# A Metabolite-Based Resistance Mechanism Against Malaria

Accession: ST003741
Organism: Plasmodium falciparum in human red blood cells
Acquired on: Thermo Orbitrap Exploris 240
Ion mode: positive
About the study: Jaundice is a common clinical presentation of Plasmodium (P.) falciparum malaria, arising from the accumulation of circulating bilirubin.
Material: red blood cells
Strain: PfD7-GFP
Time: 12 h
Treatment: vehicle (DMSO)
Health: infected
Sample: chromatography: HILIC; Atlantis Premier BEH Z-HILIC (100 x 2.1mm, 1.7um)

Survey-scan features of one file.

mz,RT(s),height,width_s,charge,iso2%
836.9423,916,1.4e5,14,-,-
805.8458,916,1.4e5,11,-,-
756.6497,916,1.4e5,7,-,-
888.5832,916,1.3e5,17,-,-
755.7503,916,1.3e5,5,-,-
799.7349,916,1.3e5,14,-,-
895.2318,916,1.1e5,9,-,-
755.2970,916,1.1e5,8,-,-
130.0859,916,8.5e4,54,-,-
801.1542,916,8.3e4,13,-,-
759.1497,917,2.5e5,8,-,-
885.5200,917,1.9e5,14,-,-
839.5536,917,1.9e5,17,3,-
799.8390,917,1.1e5,5,-,-
889.4051,917,1.1e5,8,-,-
813.1613,917,1.1e5,9,-,-
721.2869,918,5.4e5,16,-,-
584.0876,918,5.4e5,8,-,-
888.2323,918,2.3e5,6,1,-
847.1074,918,1.8e5,10,-,-
798.5776,918,1.7e5,16,-,-
589.0429,918,1.7e5,10,-,-
293.1890,918,1.3e5,7,-,-
422.0351,918,1.2e5,6,-,-
793.3126,918,1.1e5,21,-,-
795.3665,919,2.0e5,6,-,-
843.2191,919,1.8e5,36,-,-
688.4557,919,1.7e5,9,-,-
756.4499,919,1.7e5,28,-,-
888.9982,919,1.6e5,10,-,-
794.2614,919,1.6e5,8,-,-
882.6871,919,1.1e5,7,-,-
839.3869,919,8.6e4,4,-,-
887.2903,920,1.8e5,34,-,-
688.5016,920,1.7e5,6,-,-
894.4080,920,1.5e5,26,-,-
893.5273,920,1.2e5,8,-,-
98.9613,920,7.3e4,6,-,-
893.8175,921,2.0e5,21,-,-
882.4635,921,1.4e5,6,-,-
839.9980,921,1.4e5,15,-,-
758.5508,921,1.1e5,6,-,-
760.0486,921,1.1e5,8,-,-
836.3850,921,9.6e4,19,-,-
838.1634,922,2.8e5,18,-,-
797.8940,922,2.0e5,27,-,-
890.1743,922,1.8e5,14,-,-
839.3313,922,1.8e5,12,-,-
723.3347,922,1.8e5,21,-,-
885.6860,922,1.2e5,20,-,-
882.7430,922,7.9e4,9,-,-
757.7014,923,2.1e5,15,-,-
795.5777,923,1.4e5,10,-,-
797.7374,923,1.3e5,13,-,-
858.2249,923,1.1e5,7,-,-
846.7716,924,3.1e5,4,-,-
850.5579,924,1.8e5,7,-,-
893.6401,924,1.8e5,6,-,-
843.0538,924,1.5e5,10,-,-
885.7418,924,1.5e5,19,-,-
779.2442,924,9.9e4,6,-,-
128.0703,924,8.7e4,16,-,-
843.4986,925,4.9e5,16,-,-
756.5492,925,2.5e5,8,-,-
891.8207,925,2.1e5,28,-,-
839.1629,925,2.0e5,22,2,-
797.6842,925,1.7e5,4,1,-
796.5790,925,1.5e5,10,-,-
799.7872,925,1.3e5,28,-,-
800.3661,925,1.1e5,9,-,-
845.7176,925,1.0e5,7,-,-
721.3348,926,5.0e5,15,-,-
891.9973,926,3.7e5,6,-,-
844.5500,926,2.7e5,10,-,-
802.1007,926,2.0e5,4,-,-
837.1074,926,1.7e5,8,-,-
847.0527,926,1.4e5,18,-,-
754.9992,926,1.3e5,11,-,-
796.6300,926,1.2e5,6,-,-
849.1058,926,9.8e4,9,-,-
759.1996,926,4.2e5,5,-,-
800.0488,926,2.4e5,7,-,-
850.4468,926,2.1e5,17,-,-
837.9392,926,1.9e5,6,-,-
882.5196,926,1.6e5,16,-,-
885.7964,926,1.5e5,6,-,-
755.0483,926,1.3e5,7,-,-
799.8393,926,1.3e5,11,-,-
892.4684,926,1.3e5,23,-,-
760.0970,926,1.3e5,5,-,-
887.1736,926,1.2e5,9,-,-
858.2792,926,1.1e5,9,-,-
838.6093,927,1.9e5,6,2,-
186.9805,927,1.5e5,142,-,-
800.5768,927,1.4e5,5,-,-
889.4686,927,1.3e5,16,-,-
721.2869,928,4.2e5,14,-,-
793.9448,928,2.2e5,20,-,-
893.8769,928,2.2e5,8,-,-
800.2597,928,1.9e5,36,-,-
